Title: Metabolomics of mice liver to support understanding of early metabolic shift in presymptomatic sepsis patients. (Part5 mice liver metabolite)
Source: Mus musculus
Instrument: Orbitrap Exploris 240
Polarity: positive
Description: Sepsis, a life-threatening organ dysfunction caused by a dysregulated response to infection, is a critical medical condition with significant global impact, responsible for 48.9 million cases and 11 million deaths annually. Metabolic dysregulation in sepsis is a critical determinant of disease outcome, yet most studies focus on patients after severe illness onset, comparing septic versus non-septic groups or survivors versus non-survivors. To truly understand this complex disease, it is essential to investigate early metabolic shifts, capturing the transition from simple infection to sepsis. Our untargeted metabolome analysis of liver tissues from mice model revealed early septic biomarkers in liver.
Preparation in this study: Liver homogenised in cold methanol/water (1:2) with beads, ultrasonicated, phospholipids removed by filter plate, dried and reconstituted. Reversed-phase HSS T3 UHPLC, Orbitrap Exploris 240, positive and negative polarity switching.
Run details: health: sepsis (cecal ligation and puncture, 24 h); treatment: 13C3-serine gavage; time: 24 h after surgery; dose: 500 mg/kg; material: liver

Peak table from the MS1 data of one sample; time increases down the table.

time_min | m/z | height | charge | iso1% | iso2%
4.19 | 317.182 | 1.9e5 | 1 | 12 | -
4.19 | 317.116 | 1.8e5 | 1 | 17 | 13
4.19 | 578.297 | 1.4e5 | - | - | -
4.19 | 362.113 | 1.2e5 | - | - | -
4.21 | 221.095 | 2.6e5 | 1 | 12 | -
4.22 | 237.090 | 1.6e5 | - | - | -
4.23 | 367.143 | 3.5e5 | 1 | 19 | -
4.23 | 114.091 | 2.4e5 | - | - | -
4.23 | 143.081 | 2.3e5 | - | - | -
4.23 | 119.959 | 1.6e5 | - | - | -
4.23 | 265.112 | 1.1e5 | - | - | -
4.25 | 219.134 | 1.3e6 | 1 | 10 | -
4.25 | 132.958 | 3.1e5 | - | - | -
4.25 | 268.141 | 1.3e5 | - | - | -
4.25 | 254.139 | 1.2e5 | - | - | -
4.27 | 140.056 | 5.3e5 | - | - | -
4.27 | 138.043 | 4.6e5 | 1 | 11 | -
4.27 | 73.969 | 3.1e5 | - | - | -
4.27 | 118.966 | 2.0e5 | - | - | -
4.27 | 141.059 | 1.8e5 | - | - | -
4.28 | 273.084 | 1.4e6 | 1 | 20 | 7
4.28 | 118.086 | 1.0e6 | - | - | -
4.28 | 295.066 | 6.8e5 | 1 | 22 | -
4.28 | 90.055 | 5.0e5 | - | - | -
4.28 | 175.002 | 2.7e5 | 1 | 16 | 12
4.28 | 132.066 | 2.2e5 | - | - | -
4.28 | 114.055 | 1.3e5 | - | - | -
4.28 | 236.971 | 1.2e5 | - | - | -
4.29 | 335.006 | 4.9e5 | 1 | 19 | 45
4.29 | 88.076 | 2.6e5 | - | - | -
4.29 | 522.327 | 2.1e5 | - | - | -
4.30 | 232.129 | 9.1e5 | 1 | 9 | -
4.30 | 441.155 | 1.4e5 | - | - | -
4.31 | 74.096 | 3.6e5 | - | - | -
4.31 | 259.171 | 2.1e5 | - | - | -
4.32 | 118.086 | 1.0e6 | - | - | -
4.32 | 382.717 | 3.3e5 | 2 | 35 | -
4.32 | 193.064 | 2.0e5 | - | - | -
4.32 | 148.977 | 1.8e5 | - | - | -
4.32 | 215.994 | 1.7e5 | - | - | -
4.32 | 255.481 | 1.2e5 | - | - | -
4.34 | 181.026 | 1.2e5 | - | - | -
4.36 | 319.140 | 1.2e5 | - | - | -
4.36 | 317.193 | 1.2e5 | - | - | -
4.37 | 146.118 | 4.1e5 | 1 | 8 | -
4.38 | 167.091 | 6.7e5 | - | - | -
4.38 | 152.107 | 4.8e5 | 1 | 9 | -
4.38 | 248.064 | 2.4e5 | - | - | -
4.39 | 189.073 | 6.9e5 | 1 | 9 | -
4.39 | 403.230 | 6.0e5 | - | - | -
4.39 | 246.145 | 4.3e5 | - | - | -
4.39 | 208.072 | 2.5e5 | - | - | -
4.39 | 264.101 | 1.5e5 | - | - | -
4.39 | 228.134 | 1.5e5 | - | - | -
4.39 | 201.123 | 1.4e5 | - | - | -
4.39 | 229.118 | 1.2e5 | - | - | -
4.41 | 136.076 | 1.3e6 | 1 | 9 | -
4.41 | 123.044 | 3.9e5 | - | - | -
4.41 | 395.233 | 3.8e5 | 2 | 33 | -
4.41 | 147.044 | 3.1e5 | - | - | -
4.41 | 269.113 | 3.0e5 | - | - | -
4.41 | 282.006 | 2.7e5 | - | - | -
4.41 | 119.049 | 2.1e5 | - | - | -
4.41 | 204.063 | 1.7e5 | - | - | -
4.42 | 472.749 | 4.7e5 | 2 | 49 | -
4.42 | 289.151 | 3.8e5 | - | - | -
4.42 | 114.091 | 2.6e5 | - | - | -
4.42 | 252.151 | 1.6e5 | - | - | -
4.43 | 205.118 | 4.3e5 | 1 | 12 | -
4.43 | 187.108 | 3.0e5 | - | - | -
4.43 | 134.081 | 1.5e5 | - | - | -
4.44 | 207.080 | 5.3e5 | - | - | -
4.45 | 158.154 | 1.3e6 | 1 | 10 | -
4.45 | 233.113 | 2.3e5 | - | - | -
4.45 | 258.181 | 2.3e5 | - | - | -
4.46 | 269.161 | 7.2e5 | 1 | 13 | -
4.46 | 345.224 | 6.0e5 | 1 | 12 | -
4.46 | 104.053 | 4.0e5 | - | - | -
4.48 | 204.087 | 1.1e6 | - | - | -
4.48 | 258.108 | 1.0e6 | - | - | -
4.48 | 118.086 | 9.8e5 | - | - | -
4.48 | 126.066 | 8.1e5 | - | - | -
4.48 | 236.113 | 7.0e5 | - | - | -
4.48 | 290.182 | 5.0e5 | - | - | -
4.48 | 186.076 | 4.3e5 | - | - | -
4.48 | 304.139 | 2.8e5 | - | - | -
4.48 | 258.095 | 2.1e5 | - | - | -
4.48 | 126.055 | 1.6e5 | - | - | -
4.50 | 186.124 | 1.3e6 | 2 | 17 | -
4.50 | 260.197 | 9.6e5 | - | - | -
4.50 | 371.240 | 7.2e5 | - | - | -
4.50 | 318.177 | 6.5e5 | - | - | -
4.50 | 74.060 | 2.7e5 | - | - | -
4.50 | 388.255 | 1.6e5 | - | - | -
4.51 | 249.108 | 1.3e6 | - | - | -
4.51 | 309.592 | 8.9e5 | 2 | 32 | -
4.51 | 331.234 | 6.1e5 | - | - | -
4.51 | 667.078 | 5.9e5 | 1 | 56 | 86
4.51 | 227.103 | 4.9e5 | - | - | -
4.51 | 195.459 | 4.3e5 | - | - | -
4.51 | 217.118 | 3.2e5 | - | - | -
4.51 | 130.050 | 2.8e5 | - | - | -
4.51 | 116.071 | 2.7e5 | - | - | -
4.51 | 274.187 | 2.4e5 | - | - | -
4.51 | 295.129 | 2.4e5 | - | - | -
4.51 | 671.088 | 2.1e5 | - | - | -
4.51 | 223.613 | 1.6e5 | - | - | -
4.51 | 484.116 | 1.5e5 | - | - | -
4.51 | 666.071 | 1.3e5 | - | - | -
4.51 | 245.113 | 1.2e5 | - | - | -
4.52 | 282.120 | 1.3e6 | - | - | -
4.52 | 289.151 | 2.4e5 | - | - | -
4.52 | 102.091 | 1.3e5 | - | - | -
4.52 | 374.124 | 1.2e5 | - | - | -
4.53 | 214.634 | 4.5e5 | - | - | -
4.53 | 73.969 | 2.6e5 | - | - | -
4.53 | 438.235 | 1.5e5 | - | - | -
4.54 | 523.299 | 1.1e6 | 1 | 26 | -
4.54 | 204.134 | 8.8e5 | - | - | -
4.54 | 381.159 | 1.5e5 | - | - | -
4.54 | 276.101 | 1.4e5 | - | - | -
4.56 | 187.108 | 9.2e5 | - | - | -
4.56 | 175.023 | 4.8e5 | - | - | -
4.56 | 208.653 | 4.2e5 | 2 | 16 | -
4.56 | 416.298 | 3.1e5 | - | - | -
4.56 | 252.965 | 2.8e5 | - | - | -
4.56 | 200.139 | 2.4e5 | - | - | -
4.56 | 289.113 | 2.2e5 | - | - | -
4.56 | 154.025 | 2.1e5 | - | - | -
4.56 | 288.608 | 1.5e5 | - | - | -
4.56 | 251.106 | 1.2e5 | - | - | -
4.57 | 317.218 | 9.7e5 | - | - | -
4.58 | 360.188 | 1.4e5 | - | - | -
4.59 | 104.071 | 1.0e6 | - | - | -
4.59 | 229.118 | 4.4e5 | - | - | -
4.59 | 297.108 | 1.9e5 | - | - | -
4.59 | 319.161 | 1.8e5 | - | - | -
4.59 | 290.135 | 1.7e5 | - | - | -
4.59 | 143.081 | 1.2e5 | - | - | -
4.60 | 511.128 | 1.4e6 | - | - | -
4.60 | 283.129 | 8.4e5 | - | - | -
4.60 | 262.140 | 5.6e5 | - | - | -
4.60 | 344.147 | 5.5e5 | - | - | -
4.60 | 283.033 | 4.9e5 | - | - | -
4.60 | 392.916 | 2.8e5 | 3 | 69 | -
4.60 | 444.926 | 1.9e5 | - | - | -
4.60 | 215.139 | 1.7e5 | - | - | -
4.61 | 306.155 | 1.1e6 | 1 | 13 | -
4.61 | 345.002 | 3.7e5 | - | - | -
4.61 | 468.220 | 3.5e5 | 1 | 22 | -
4.61 | 150.058 | 3.4e5 | 1 | 8 | -
4.61 | 133.050 | 2.9e5 | - | - | -
4.61 | 255.095 | 2.0e5 | - | - | -
4.61 | 217.118 | 2.0e5 | - | - | -
4.61 | 120.065 | 1.7e5 | - | - | -
4.62 | 350.181 | 1.4e6 | 1 | 17 | -
4.62 | 90.055 | 6.2e5 | - | - | -
4.62 | 215.103 | 4.4e5 | - | - | -
4.62 | 219.097 | 2.9e5 | - | - | -
4.62 | 292.143 | 2.8e5 | - | - | -
4.62 | 277.103 | 2.5e5 | - | - | -
4.62 | 130.050 | 2.3e5 | - | - | -
4.62 | 402.246 | 1.9e5 | - | - | -
4.62 | 241.080 | 1.7e5 | - | - | -
4.62 | 248.653 | 1.4e5 | - | - | -
4.63 | 222.656 | 2.8e5 | - | - | -
4.63 | 331.234 | 2.4e5 | - | - | -
4.65 | 278.117 | 7.5e5 | - | - | -
4.65 | 232.129 | 4.7e5 | 1 | 10 | -
4.65 | 214.119 | 3.8e5 | - | - | -
4.65 | 287.669 | 2.7e5 | - | - | -
4.65 | 268.500 | 2.3e5 | - | - | -
4.65 | 261.090 | 1.6e5 | - | - | -
4.65 | 259.104 | 1.1e5 | - | - | -
4.66 | 86.060 | 2.0e5 | - | - | -
4.66 | 210.112 | 1.7e5 | - | - | -
4.67 | 338.075 | 8.6e5 | - | - | -
4.67 | 495.256 | 3.1e5 | - | - | -
4.67 | 576.310 | 2.9e5 | - | - | -
4.67 | 112.051 | 2.8e5 | - | - | -
4.67 | 196.181 | 2.7e5 | - | - | -
4.67 | 373.256 | 1.7e5 | - | - | -
4.67 | 147.076 | 1.7e5 | - | - | -
4.67 | 96.044 | 1.6e5 | - | - | -
4.67 | 391.903 | 1.4e5 | - | - | -
4.68 | 204.134 | 5.4e5 | - | - | -
4.68 | 586.849 | 2.7e5 | 2 | 77 | -
4.68 | 327.682 | 2.6e5 | - | - | -
4.68 | 243.134 | 1.3e5 | - | - | -
4.69 | 359.204 | 6.8e5 | - | - | -
4.69 | 265.085 | 1.5e5 | - | - | -
4.70 | 303.166 | 2.9e5 | - | - | -
4.70 | 582.288 | 1.9e5 | - | - | -
4.70 | 222.656 | 1.9e5 | - | - | -
4.70 | 291.648 | 1.8e5 | - | - | -
4.70 | 325.148 | 1.3e5 | - | - | -
4.71 | 260.197 | 8.4e5 | 1 | 10 | -
4.71 | 202.004 | 2.0e5 | - | - | -
4.71 | 79.042 | 1.7e5 | - | - | -
4.71 | 250.144 | 1.5e5 | - | - | -
